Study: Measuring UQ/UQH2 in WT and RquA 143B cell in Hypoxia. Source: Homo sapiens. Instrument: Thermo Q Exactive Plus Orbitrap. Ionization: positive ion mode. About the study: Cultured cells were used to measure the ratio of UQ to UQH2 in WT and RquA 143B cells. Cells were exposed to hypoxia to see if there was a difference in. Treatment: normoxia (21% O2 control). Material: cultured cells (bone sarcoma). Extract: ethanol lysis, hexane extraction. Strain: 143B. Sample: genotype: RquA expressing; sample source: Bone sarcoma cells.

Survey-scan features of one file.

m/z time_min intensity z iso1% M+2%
775.024 3.34 3.4e4 - - -
723.596 3.34 3.8e4 - - -
884.613 3.35 4.4e4 - - -
647.457 3.35 1.3e5 1 44 -
826.681 3.35 7.4e4 - - -
680.483 3.35 6.3e4 - - -
664.444 3.36 1.4e5 - - -
841.722 3.36 7.9e4 - - -
805.554 3.36 5.3e4 - - -
664.545 3.37 3.4e4 - - -
655.568 3.37 3.7e4 - - -
843.661 3.37 9.0e4 - - -
849.661 3.37 5.2e4 - - -
828.676 3.37 3.7e4 - - -
826.682 3.38 6.3e4 - - -
884.611 3.38 4.1e4 - - -
737.570 3.38 5.9e4 - - -
853.676 3.38 4.0e4 - - -
751.546 3.38 8.1e4 - - -
829.701 3.38 4.2e4 - - -
664.455 3.38 7.1e4 - - -
606.553 3.38 5.3e4 - - -
741.550 3.38 4.4e4 - - -
782.046 3.38 4.0e4 - - -
851.672 3.38 3.4e4 - - -
613.617 3.39 8.4e4 - - -
767.042 3.39 3.4e4 - - -
840.660 3.39 7.7e4 - - -
848.673 3.39 7.4e4 - - -
757.058 3.39 4.3e4 - - -
866.649 3.39 4.5e4 - - -
679.530 3.39 4.8e4 - - -
829.694 3.39 4.7e4 - - -
803.654 3.39 5.7e4 - - -
766.035 3.39 3.4e4 - - -
604.529 3.40 5.5e4 - - -
605.545 3.40 1.6e5 - - -
731.555 3.40 8.5e4 - - -
758.202 3.40 5.6e4 - - -
733.286 3.40 6.6e4 - - -
741.539 3.40 4.3e4 - - -
849.660 3.40 3.7e4 - - -
863.632 3.40 4.7e4 - - -
712.524 3.40 3.6e4 - - -
733.775 3.40 3.5e4 - - -
775.032 3.40 3.4e4 - - -
861.495 3.40 3.4e4 - - -
804.549 3.41 9.5e4 - - -
664.445 3.41 3.4e4 - - -
733.348 3.41 3.6e4 - - -
866.657 3.41 4.6e4 - - -
778.047 3.41 4.4e4 - - -
846.610 3.42 5.0e4 - - -
630.624 3.42 7.3e4 - - -
664.532 3.42 5.5e4 - - -
774.034 3.42 4.1e4 - - -
761.035 3.42 3.5e4 - - -
766.033 3.42 3.6e4 - - -
848.672 3.43 7.9e4 - - -
606.552 3.43 5.5e4 - - -
634.479 3.43 6.0e4 - - -
765.544 3.43 5.3e4 - - -
732.903 3.43 4.5e4 - - -
773.027 3.43 3.5e4 - - -
856.587 3.43 4.5e4 - - -
612.607 3.44 1.8e5 - - -
615.625 3.44 1.1e5 1 38 -
610.591 3.44 4.0e4 - - -
606.543 3.44 6.9e4 - - -
849.650 3.44 5.1e4 - - -
744.050 3.44 4.5e4 - - -
843.665 3.44 8.1e4 - - -
665.530 3.44 3.4e4 - - -
809.429 3.44 3.4e4 - - -
825.663 3.45 8.9e4 - - -
848.673 3.45 8.3e4 - - -
840.657 3.45 8.3e4 - - -
732.902 3.45 4.8e4 - - -
775.028 3.45 4.1e4 - - -
751.552 3.45 7.5e4 - - -
634.474 3.45 7.3e4 - - -
706.282 3.45 3.8e4 - - -
828.673 3.45 3.8e4 - - -
861.498 3.45 3.5e4 - - -
866.662 3.46 4.8e4 - - -
751.539 3.46 7.4e4 - - -
773.048 3.46 4.0e4 - - -
731.553 3.46 9.9e4 - - -
825.648 3.46 7.7e4 - - -
843.682 3.46 7.6e4 - - -
746.034 3.47 3.5e4 - - -
764.593 3.47 1.1e5 - - -
803.499 3.47 4.3e4 - - -
753.049 3.47 3.8e4 - - -
738.043 3.47 3.5e4 - - -
606.542 3.48 6.2e4 - - -
631.628 3.48 4.5e4 - - -
858.614 3.48 4.3e4 - - -
862.633 3.48 9.2e4 - - -
848.647 3.48 7.2e4 - - -
741.539 3.48 6.0e4 - - -
732.902 3.48 4.2e4 - - -
843.658 3.48 6.9e4 - - -
841.703 3.48 5.5e4 - - -
703.247 3.48 4.6e4 - - -
829.691 3.49 3.8e4 - - -
861.495 3.49 3.5e4 - - -
804.559 3.49 9.0e4 - - -
732.205 3.49 4.2e4 - - -
651.478 3.49 6.3e4 - - -
765.546 3.49 5.7e4 - - -
848.671 3.50 7.2e4 - - -
843.653 3.50 9.8e4 - - -
731.554 3.50 9.1e4 - - -
766.044 3.50 4.5e4 - - -
650.473 3.51 1.6e5 - - -
723.052 3.51 3.9e4 - - -
764.593 3.51 1.1e5 - - -
862.645 3.51 8.1e4 - - -
737.036 3.51 7.8e4 - - -
848.647 3.51 6.3e4 - - -
827.677 3.51 5.4e4 - - -
778.052 3.51 3.7e4 - - -
884.612 3.51 3.3e4 - - -
737.565 3.51 7.9e4 - - -
841.720 3.51 7.6e4 - - -
732.041 3.51 3.8e4 - - -
732.901 3.51 4.8e4 - - -
825.646 3.51 6.3e4 - - -
738.040 3.51 3.8e4 - - -
868.681 3.52 5.1e4 - - -
679.537 3.52 4.7e4 - - -
848.672 3.52 8.0e4 - - -
828.678 3.52 4.3e4 - - -
730.046 3.52 3.3e4 - - -
853.676 3.53 3.9e4 - - -
766.038 3.53 3.4e4 - - -
866.654 3.53 4.7e4 - - -
723.041 3.53 4.2e4 - - -
732.048 3.53 3.7e4 - - -
662.472 3.53 1.1e5 - - -
715.558 3.53 6.0e4 - - -
743.051 3.53 5.6e4 - - -
778.053 3.53 4.4e4 - - -
645.544 3.53 4.3e4 - - -
840.638 3.53 8.2e4 - - -
636.484 3.53 3.9e4 - - -
882.605 3.54 3.7e4 - - -
751.545 3.54 7.8e4 - - -
843.683 3.54 7.7e4 - - -
862.635 3.54 6.8e4 - - -
704.835 3.54 6.8e4 - - -
761.035 3.54 3.4e4 - - -
841.704 3.54 6.6e4 - - -
604.536 3.54 5.8e4 - - -
782.054 3.54 4.1e4 - - -
665.528 3.54 3.6e4 - - -
678.533 3.54 8.9e4 1 62 -
731.550 3.55 1.1e5 - - -
731.041 3.55 5.8e4 - - -
745.034 3.55 4.9e4 - - -
723.562 3.55 5.5e4 - - -
858.615 3.55 3.5e4 - - -
853.674 3.55 3.4e4 - - -
737.554 3.56 6.1e4 - - -
766.034 3.56 4.3e4 - - -
731.559 3.56 9.0e4 - - -
732.041 3.56 4.9e4 - - -
746.036 3.56 3.9e4 - - -
882.601 3.56 3.7e4 - - -
866.652 3.56 5.1e4 - - -
613.617 3.56 4.6e4 - - -
751.543 3.57 8.8e4 - - -
759.029 3.57 7.7e4 - - -
803.501 3.57 6.4e4 - - -
704.324 3.57 5.6e4 - - -
805.556 3.57 5.1e4 - - -
843.684 3.58 7.2e4 - - -
765.550 3.58 5.0e4 - - -
727.559 3.58 1.0e5 - - -
731.548 3.58 9.2e4 - - -
700.572 3.58 5.3e4 - - -
750.547 3.58 1.2e5 - - -
684.206 3.58 4.3e4 - - -
865.655 3.58 9.3e4 - - -
737.566 3.58 8.2e4 - - -
744.050 3.58 6.1e4 - - -
863.633 3.58 5.3e4 - - -
604.618 3.58 3.5e4 - - -
841.705 3.58 6.2e4 - - -
703.247 3.58 5.6e4 - - -
884.615 3.59 3.7e4 - - -
779.053 3.59 3.5e4 - - -
865.642 3.59 5.9e4 - - -
723.047 3.59 6.2e4 - - -
704.324 3.59 5.9e4 - - -
753.047 3.59 3.7e4 - - -
778.052 3.59 3.6e4 - - -
887.560 3.60 5.9e4 - - -
730.046 3.60 4.5e4 - - -
703.320 3.60 1.8e5 2 96 -
741.537 3.60 6.5e4 - - -
767.052 3.60 4.5e4 - - -
746.035 3.60 3.9e4 - - -
861.497 3.60 3.7e4 - - -
757.062 3.60 3.5e4 - - -
703.371 3.60 1.3e5 - - -
629.548 3.60 9.0e4 - - -
676.494 3.60 6.4e4 - - -
703.902 3.60 6.2e4 - - -
732.902 3.60 3.8e4 - - -
848.670 3.61 1.1e5 - - -
825.665 3.61 1.0e5 - - -
803.660 3.61 8.2e4 - - -
841.722 3.61 7.5e4 - - -
826.657 3.61 7.3e4 - - -
774.041 3.61 3.6e4 - - -
750.043 3.61 7.1e4 - - -
703.779 3.61 1.5e5 - - -
678.534 3.61 1.0e5 - - -
764.593 3.61 1.0e5 - - -
613.526 3.61 6.6e4 - - -
628.536 3.61 5.2e4 - - -
706.431 3.61 3.6e4 - - -
653.554 3.61 3.6e4 - - -
613.615 3.61 5.8e4 - - -
866.652 3.61 4.2e4 - - -
616.633 3.61 4.0e4 - - -
610.590 3.61 3.9e4 - - -
858.613 3.61 3.5e4 - - -
840.637 3.62 8.0e4 - - -
865.644 3.62 7.2e4 - - -
612.608 3.62 1.4e5 - - -
737.555 3.62 6.9e4 - - -
731.556 3.62 1.0e5 - - -
631.627 3.62 4.6e4 - - -
857.577 3.62 4.2e4 - - -
781.046 3.63 3.5e4 - - -
884.612 3.63 3.4e4 - - -
751.047 3.63 5.9e4 - - -
805.553 3.63 4.7e4 - - -
604.532 3.63 4.0e4 - - -
851.672 3.63 3.7e4 - - -
891.662 3.63 3.4e4 - - -
841.720 3.64 8.4e4 - - -
753.051 3.64 3.9e4 - - -
712.513 3.64 5.1e4 - - -
716.053 3.64 4.8e4 - - -
678.538 3.64 7.6e4 - - -
694.572 3.64 5.8e4 - - -
866.652 3.64 5.1e4 - - -
757.061 3.64 3.5e4 - - -
773.050 3.64 3.7e4 - - -
768.043 3.64 3.7e4 - - -
766.048 3.65 3.8e4 - - -
848.647 3.65 7.2e4 - - -
846.611 3.65 5.9e4 - - -
828.674 3.65 4.8e4 - - -
677.484 3.65 3.4e4 - - -
804.566 3.65 7.2e4 - - -
751.543 3.65 1.1e5 - - -
761.036 3.65 4.2e4 - - -
737.029 3.66 3.4e4 - - -
737.555 3.66 6.6e4 - - -
764.594 3.66 1.2e5 - - -
858.613 3.66 3.8e4 - - -
843.661 3.66 8.3e4 - - -
752.045 3.67 4.6e4 - - -
829.690 3.67 3.8e4 - - -
604.538 3.67 4.8e4 - - -
730.047 3.67 3.9e4 - - -
738.039 3.68 4.9e4 - - -
846.601 3.68 5.2e4 - - -
774.039 3.68 3.7e4 - - -
751.556 3.68 9.2e4 - - -
731.551 3.68 8.4e4 - - -
630.620 3.68 7.0e4 - - -
887.561 3.68 4.9e4 - - -
745.038 3.68 3.8e4 1 72 -
733.826 3.68 4.1e4 - - -
843.658 3.69 7.8e4 - - -
882.604 3.69 3.5e4 - - -
804.581 3.69 6.7e4 - - -
826.658 3.69 6.5e4 - - -
828.670 3.69 4.5e4 - - -
773.040 3.70 4.1e4 - - -
767.054 3.70 3.9e4 - - -
853.679 3.70 3.8e4 - - -
678.525 3.70 9.6e4 - - -
765.547 3.70 5.6e4 - - -
608.467 3.70 7.4e4 - - -
764.614 3.70 1.1e5 - - -
664.540 3.70 5.6e4 - - -
751.549 3.71 9.3e4 - - -
758.039 3.71 6.8e4 - - -
803.500 3.71 6.6e4 - - -
847.613 3.71 3.5e4 - - -
826.679 3.71 7.6e4 - - -
737.035 3.71 6.3e4 - - -
733.826 3.71 4.4e4 - - -
857.579 3.71 4.3e4 - - -
764.593 3.72 9.6e4 - - -
840.663 3.72 7.7e4 - - -
703.247 3.72 5.7e4 - - -
866.652 3.72 5.6e4 - - -
716.053 3.72 3.4e4 - - -
764.615 3.72 1.1e5 - - -
613.616 3.73 3.6e4 - - -
759.205 3.73 3.6e4 - - -
846.623 3.73 6.5e4 - - -
850.659 3.73 7.6e4 - - -
840.637 3.73 7.3e4 - - -
841.724 3.73 6.8e4 - - -
858.601 3.73 4.9e4 - - -
677.484 3.73 8.1e4 - - -
664.529 3.73 6.0e4 - - -
678.513 3.74 9.1e4 - - -
804.577 3.74 7.3e4 - - -
737.570 3.74 7.3e4 - - -
703.247 3.74 4.5e4 - - -
723.050 3.74 3.7e4 - - -
733.826 3.74 3.8e4 - - -
765.047 3.74 3.6e4 2 140 -
716.056 3.75 3.4e4 - - -
805.558 3.75 5.0e4 - - -
610.590 3.75 3.5e4 - - -
731.554 3.75 9.4e4 - - -
677.494 3.75 5.6e4 - - -
604.536 3.75 5.2e4 - - -
772.048 3.75 3.4e4 - - -
804.567 3.75 7.7e4 - - -
694.566 3.75 7.8e4 - - -
853.673 3.76 3.7e4 - - -
704.325 3.76 4.7e4 - - -
613.613 3.76 4.4e4 - - -
651.474 3.76 3.7e4 - - -
634.479 3.76 1.4e5 - - -
843.686 3.76 7.1e4 - - -
732.044 3.76 3.4e4 - - -
678.517 3.76 9.5e4 - - -
805.577 3.76 4.1e4 - - -
892.670 3.76 3.8e4 - - -
685.570 3.76 4.6e4 - - -
745.036 3.76 3.7e4 - - -
724.537 3.77 6.6e4 - - -
841.724 3.77 7.3e4 - - -
866.656 3.77 5.3e4 - - -
750.553 3.77 1.4e5 - - -
828.675 3.77 4.3e4 - - -
851.673 3.77 4.0e4 - - -
853.678 3.77 3.6e4 - - -
684.566 3.77 8.9e4 - - -
723.553 3.77 1.4e5 - - -
826.656 3.77 8.0e4 - - -
846.608 3.77 6.4e4 - - -
763.047 3.77 3.8e4 - - -
841.703 3.78 6.8e4 - - -
765.550 3.78 4.5e4 - - -
803.655 3.78 7.4e4 - - -
846.621 3.78 7.0e4 - - -
741.542 3.78 6.9e4 - - -
764.615 3.78 1.2e5 - - -
777.546 3.78 8.4e4 - - -
737.569 3.78 7.5e4 - - -
713.504 3.79 6.5e4 - - -
750.558 3.79 1.6e5 - - -
752.042 3.79 3.5e4 - - -
869.691 3.79 3.7e4 - - -
767.048 3.80 3.4e4 - - -
751.554 3.80 1.1e5 - - -
840.658 3.80 9.5e4 - - -
829.697 3.80 5.3e4 - - -
891.661 3.80 4.7e4 - - -
733.826 3.80 4.0e4 - - -
858.605 3.80 4.9e4 - - -
689.561 3.80 1.0e5 - - -
802.667 3.81 1.8e5 - - -
804.582 3.81 7.6e4 - - -
664.535 3.81 4.3e4 - - -
712.496 3.81 1.3e5 - - -
616.634 3.81 6.2e4 - - -
610.590 3.81 4.3e4 - - -
861.637 3.81 3.5e4 - - -
741.537 3.81 6.3e4 - - -
857.579 3.81 5.6e4 - - -
744.051 3.81 3.5e4 - - -
765.539 3.82 4.6e4 - - -
828.679 3.82 4.2e4 - - -
764.619 3.82 1.1e5 - - -
849.652 3.82 7.2e4 - - -
631.626 3.82 4.6e4 - - -
684.206 3.82 4.4e4 - - -
733.827 3.82 3.7e4 - - -
867.662 3.82 3.5e4 - - -
758.203 3.82 5.8e4 - - -
740.550 3.82 8.2e4 - - -
723.569 3.82 8.1e4 - - -
856.583 3.83 9.3e4 - - -
846.621 3.83 8.5e4 - - -
777.559 3.83 7.0e4 - - -
